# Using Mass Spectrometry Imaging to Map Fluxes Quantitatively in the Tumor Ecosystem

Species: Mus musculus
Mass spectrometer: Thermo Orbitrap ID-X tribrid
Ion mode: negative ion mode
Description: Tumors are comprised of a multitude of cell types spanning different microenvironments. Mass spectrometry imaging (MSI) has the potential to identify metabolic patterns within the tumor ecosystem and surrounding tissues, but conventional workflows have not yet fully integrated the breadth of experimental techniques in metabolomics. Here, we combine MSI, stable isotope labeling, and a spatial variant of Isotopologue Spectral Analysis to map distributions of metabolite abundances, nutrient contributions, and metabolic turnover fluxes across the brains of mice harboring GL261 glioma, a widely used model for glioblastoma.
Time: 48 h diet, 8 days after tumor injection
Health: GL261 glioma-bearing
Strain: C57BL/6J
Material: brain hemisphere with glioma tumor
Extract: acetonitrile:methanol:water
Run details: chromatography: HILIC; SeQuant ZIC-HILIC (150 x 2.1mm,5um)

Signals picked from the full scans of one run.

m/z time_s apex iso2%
764.526 41 3.7e4 -
383.353 41 2.4e4 -
101.024 41 2.3e4 -
128.035 41 1.9e4 -
288.272 43 2.4e4 -
76.059 43 1.7e4 -
126.905 45 3.7e4 -
73.294 45 2.5e4 -
295.264 45 2.5e4 -
297.243 45 2.1e4 -
75.962 45 1.4e4 -
279.197 46 2.9e4 -
101.061 46 1.4e4 -
351.217 48 3.7e4 -
271.228 48 2.5e4 -
689.534 48 2.5e4 -
197.155 48 2.4e4 -
183.139 48 2.2e4 -
788.520 48 1.9e4 -
229.144 48 1.5e4 -
169.123 49 3.3e4 -
279.124 49 3.0e4 -
749.529 49 2.8e4 -
213.150 49 2.7e4 -
426.285 49 2.6e4 -
622.298 49 2.5e4 -
700.527 49 2.3e4 -
199.134 49 2.2e4 -
215.165 49 2.2e4 -
285.126 49 2.2e4 -
833.613 49 1.8e4 -
413.197 49 1.7e4 -
259.237 49 1.4e4 -
185.118 51 3.4e4 -
159.103 51 3.1e4 -
804.575 51 2.9e4 -
459.203 51 2.8e4 -
423.275 51 2.7e4 -
233.155 51 2.5e4 -
177.092 51 2.4e4 -
104.043 51 2.3e4 -
223.028 51 1.9e4 -
74.991 51 1.6e4 -
239.060 51 1.6e4 -
85.029 51 1.4e4 -
825.588 51 1.3e4 -
830.604 51 1.0e4 -
251.165 51 8.6e3 -
157.087 53 3.3e4 -
183.103 53 2.8e4 -
188.075 53 2.2e4 -
153.092 53 1.3e4 -
791.590 53 1.2e4 -
197.118 53 1.1e4 -
211.134 53 1.1e4 -
369.228 53 1.0e4 -
245.139 53 1.0e4 -
92.022 53 1.0e4 -
143.106 54 3.6e4 -
313.119 54 3.1e4 -
175.098 54 2.3e4 -
165.041 54 2.1e4 -
187.134 54 1.7e4 -
545.318 54 9.5e3 -
589.343 54 8.4e3 -
154.087 54 8.1e3 -
217.108 54 7.5e3 -
125.097 54 6.9e3 -
199.061 54 6.4e3 -
99.020 54 5.3e3 -
185.082 56 2.8e4 -
126.905 56 2.8e4 -
116.080 56 2.6e4 -
191.128 56 2.5e4 -
101.024 56 2.3e4 -
147.084 56 2.3e4 -
527.289 56 2.1e4 -
207.012 56 1.8e4 -
129.056 56 1.8e4 -
172.991 56 1.8e4 -
229.156 56 1.7e4 -
199.098 56 1.7e4 -
188.100 56 1.7e4 -
604.325 56 1.5e4 -
173.081 56 1.2e4 -
178.051 56 9.6e3 -
74.991 56 9.3e3 -
211.098 56 9.1e3 -
193.087 56 9.0e3 -
457.265 56 8.7e3 -
132.929 56 8.2e3 -
633.369 56 7.1e3 -
99.045 56 6.9e3 -
267.114 56 6.6e3 -
140.986 56 6.4e3 -
796.561 56 5.5e3 -
393.768 56 5.3e3 -
500.278 58 3.4e4 -
189.113 58 3.3e4 -
116.928 58 2.6e4 -
483.760 58 2.4e4 -
169.087 58 2.4e4 -
83.025 58 2.1e4 -
462.299 58 1.8e4 -
78.959 58 1.6e4 -
137.024 58 1.6e4 -
93.035 58 1.5e4 -
68.996 58 1.4e4 -
469.744 58 1.4e4 -
143.070 58 1.4e4 -
96.977 58 1.4e4 -
87.009 58 1.3e4 -
155.071 58 1.1e4 -
203.093 58 1.1e4 -
628.325 58 1.1e4 -
503.289 58 1.0e4 -
481.750 58 1.0e4 -
210.077 58 7.9e3 -
88.040 58 7.6e3 -
587.367 58 7.5e3 -
607.335 58 7.3e3 -
486.344 58 6.3e3 -
413.239 58 6.1e3 -
162.982 58 4.8e3 -
112.052 60 2.9e4 -
584.356 60 2.9e4 -
480.310 60 2.8e4 -
136.040 60 2.8e4 -
91.021 60 2.7e4 -
585.350 60 1.8e4 -
478.294 60 1.8e4 -
115.075 60 1.8e4 -
171.012 60 1.3e4 -
452.278 60 1.2e4 -
436.283 60 9.7e3 -
569.368 60 8.6e3 -
464.315 60 8.4e3 -
201.077 60 7.7e3 -
455.289 60 7.7e3 -
481.304 60 7.5e3 -
139.076 60 7.3e3 -
567.362 60 7.1e3 -
138.020 60 6.4e3 -
102.056 60 6.2e3 -
435.251 60 4.3e3 -
113.061 60 4.3e3 -
180.034 61 2.3e4 -
95.980 61 1.9e4 -
468.239 61 1.6e4 -
540.331 61 1.4e4 -
135.045 61 9.8e3 -
409.236 61 9.7e3 -
566.359 61 8.3e3 -
568.364 61 8.0e3 -
130.087 61 7.9e3 -
771.931 61 7.8e3 -
187.061 61 6.4e3 -
99.926 61 6.0e3 -
183.066 61 5.4e3 -
571.375 61 5.3e3 -
239.140 61 4.8e3 -
237.125 63 2.6e4 -
134.047 63 2.2e4 -
161.082 63 1.7e4 -
130.931 63 1.6e4 -
159.066 63 1.5e4 -
378.241 63 1.5e4 -
171.066 63 1.2e4 -
189.077 63 1.0e4 -
192.066 63 8.2e3 -
151.040 63 7.2e3 -
227.093 63 7.0e3 -
122.033 63 7.0e3 -
157.051 63 6.7e3 -
125.024 63 6.0e3 -
127.040 63 5.5e3 -
139.004 63 5.1e3 -
231.088 63 4.7e3 -
161.046 63 4.6e3 -
213.077 63 4.0e3 -
111.009 63 3.4e3 -
192.060 65 2.0e4 -
125.899 65 2.0e4 -
115.040 65 1.8e4 -
87.045 65 1.3e4 -
123.901 65 1.1e4 -
173.045 65 1.1e4 -
169.098 65 9.3e3 -
175.062 65 9.0e3 -
132.929 65 9.0e3 -
90.018 65 8.6e3 -
116.934 65 8.1e3 -
91.030 65 8.1e3 -
143.035 65 7.9e3 -
96.970 65 7.3e3 -
105.044 65 6.6e3 -
155.002 65 5.7e3 -
188.093 65 5.6e3 -
75.008 65 5.4e3 -
131.035 65 5.3e3 -
129.019 65 5.2e3 -
114.935 66 1.9e4 -
212.835 66 1.4e4 -
143.916 66 4.3e3 -
123.022 66 3.7e3 -
190.053 68 3.1e4 -
94.039 68 1.0e4 -
191.056 68 9.6e3 -
189.056 68 6.0e3 -
273.986 68 5.0e3 -
189.049 68 4.9e3 -
133.052 68 4.1e3 -
170.997 68 3.5e3 -
188.045 68 3.3e3 -
117.929 68 3.2e3 -
100.986 68 2.9e3 -
132.049 68 2.9e3 -
131.045 68 2.5e3 -
167.058 68 2.3e3 -
291.996 68 2.3e3 -
776.560 68 2.2e3 -
306.077 68 1.9e3 -
834.529 70 3.0e4 -
235.954 70 4.4e3 -
256.086 70 1.9e3 -
748.531 72 5.2e3 -
843.562 72 4.3e3 -
778.558 72 3.8e3 -
796.561 72 2.2e3 -
727.547 72 2.2e3 -
108.996 74 1.2e4 -
888.563 74 1.9e3 -
129.019 76 1.2e4 -
790.543 76 1.0e4 -
837.544 76 3.4e3 -
195.906 76 3.3e3 -
833.615 76 2.7e3 -
885.554 76 2.6e3 31
194.906 78 2.2e4 -
822.580 78 7.1e3 -
804.578 78 6.4e3 -
115.003 78 6.1e3 -
848.606 78 5.9e3 -
747.518 78 5.8e3 -
866.560 78 3.8e3 -
764.522 78 2.6e3 -
272.884 78 2.4e3 -
255.228 78 1.9e3 -
121.041 80 3.3e4 -
75.011 80 6.3e3 -
78.967 80 4.4e3 -
870.588 80 4.2e3 -
94.983 80 3.7e3 -
109.041 80 3.2e3 -
94.984 80 2.4e3 -
74.025 80 2.2e3 -
726.544 81 2.4e3 -
700.527 81 2.2e3 -
336.899 81 1.9e3 -
794.557 83 1.1e4 -
71.014 83 3.8e3 -
845.569 83 3.0e3 -
115.076 83 2.6e3 -
750.548 85 4.4e3 -
762.511 85 4.1e3 -
722.515 85 3.3e3 -
804.582 85 2.9e3 -
108.996 87 3.3e4 -
79.030 87 6.5e3 -
774.544 87 6.4e3 -
823.583 87 6.4e3 -
791.547 87 5.4e3 -
134.895 87 4.3e3 -
767.543 87 3.6e3 -
793.550 87 2.7e3 -
255.229 87 2.3e3 -
868.567 87 2.1e3 -
789.578 87 2.0e3 -
894.590 87 1.8e3 -
95.980 89 2.4e4 -
96.978 89 1.4e4 -
77.970 89 7.0e3 -
117.929 89 6.1e3 -
71.014 89 5.6e3 -
92.022 89 4.5e3 -
849.610 89 3.4e3 -
138.020 89 2.7e3 -
193.062 91 6.7e3 -
100.934 93 9.0e3 -
130.944 93 6.7e3 -
93.001 95 2.5e4 -
79.030 95 7.8e3 -
114.934 95 7.5e3 -
766.543 95 6.2e3 -
88.012 95 3.0e3 -
74.991 95 3.0e3 -
747.521 95 2.6e3 -
112.052 96 2.7e4 -
820.576 96 2.3e4 -
75.962 96 1.2e4 -
151.040 96 9.5e3 -
835.538 96 6.3e3 -
101.061 96 6.0e3 -
198.955 96 5.7e3 -
842.560 96 5.2e3 -
870.592 96 2.8e3 -
133.992 96 2.8e3 -
748.532 96 2.6e3 -
93.001 96 2.6e3 -
195.906 96 2.1e3 -
97.931 96 1.8e3 -
117.929 98 2.2e4 -
112.984 98 7.1e3 -
118.927 98 4.9e3 -
464.315 98 2.6e3 -
130.087 98 2.3e3 -
700.532 98 1.8e3 -
116.927 100 3.4e4 -
76.969 100 2.6e4 -
90.027 100 2.5e4 -
794.561 100 8.0e3 -
99.925 100 7.2e3 -
791.596 100 4.6e3 24
823.587 100 4.1e3 -
766.533 100 4.1e3 -
822.584 100 3.8e3 -
772.534 100 3.0e3 -
747.513 100 3.0e3 -
663.571 100 2.3e3 -
83.025 102 1.0e4 -
89.016 102 4.9e3 -
116.934 102 3.0e3 -
788.548 102 2.9e3 -
68.996 102 2.3e3 -
599.322 102 2.1e3 -
556.325 104 2.1e4 -
834.534 104 1.6e4 -
151.040 104 1.6e4 -
114.934 104 1.2e4 -
128.035 104 8.3e3 -
524.279 104 7.8e3 -
118.927 104 7.7e3 -
559.334 104 7.1e3 -
114.936 104 7.0e3 -
557.327 104 6.8e3 -
774.549 104 6.5e3 -
500.279 104 6.2e3 -
584.360 104 5.7e3 -
100.926 104 5.0e3 -
478.295 104 4.9e3 -
288.779 104 4.5e3 -
462.300 104 4.4e3 -
464.317 104 4.0e3 -
836.541 104 3.7e3 -
78.959 104 3.7e3 -
178.051 104 3.5e3 -
325.185 104 3.5e3 -
311.169 104 3.5e3 -
87.004 104 3.2e3 -
527.290 104 2.8e3 -
276.932 104 2.7e3 -
258.921 104 2.1e3 -
751.553 104 2.1e3 -
481.304 104 2.0e3 -
141.007 104 2.0e3 -
297.154 104 1.9e3 -
583.344 104 1.9e3 -
117.929 106 3.2e4 -
112.052 106 2.9e4 -
480.312 106 1.3e4 -
582.343 106 5.4e3 -
88.012 106 5.0e3 -
584.355 106 3.9e3 -
159.066 106 3.3e3 -
241.997 106 2.5e3 -
125.900 106 2.3e3 -
237.125 108 3.2e4 -
556.328 108 2.5e4 -
559.338 108 7.7e3 -
452.280 108 6.9e3 -
80.965 108 3.5e3 -
116.934 108 3.4e3 -
93.010 108 3.1e3 -
455.289 108 2.9e3 -
105.936 108 2.7e3 -
569.370 108 2.5e3 -
192.061 108 2.0e3 -
94.039 110 1.2e4 -
85.029 110 1.1e4 -
90.018 110 9.7e3 -
103.004 110 7.7e3 -
123.902 110 7.3e3 -
147.066 110 6.8e3 -
145.051 110 4.1e3 -
171.066 110 3.7e3 -
123.045 110 3.3e3 -
325.186 110 3.3e3 -
79.957 110 3.2e3 -
112.050 110 2.8e3 -
157.051 110 2.5e3 -
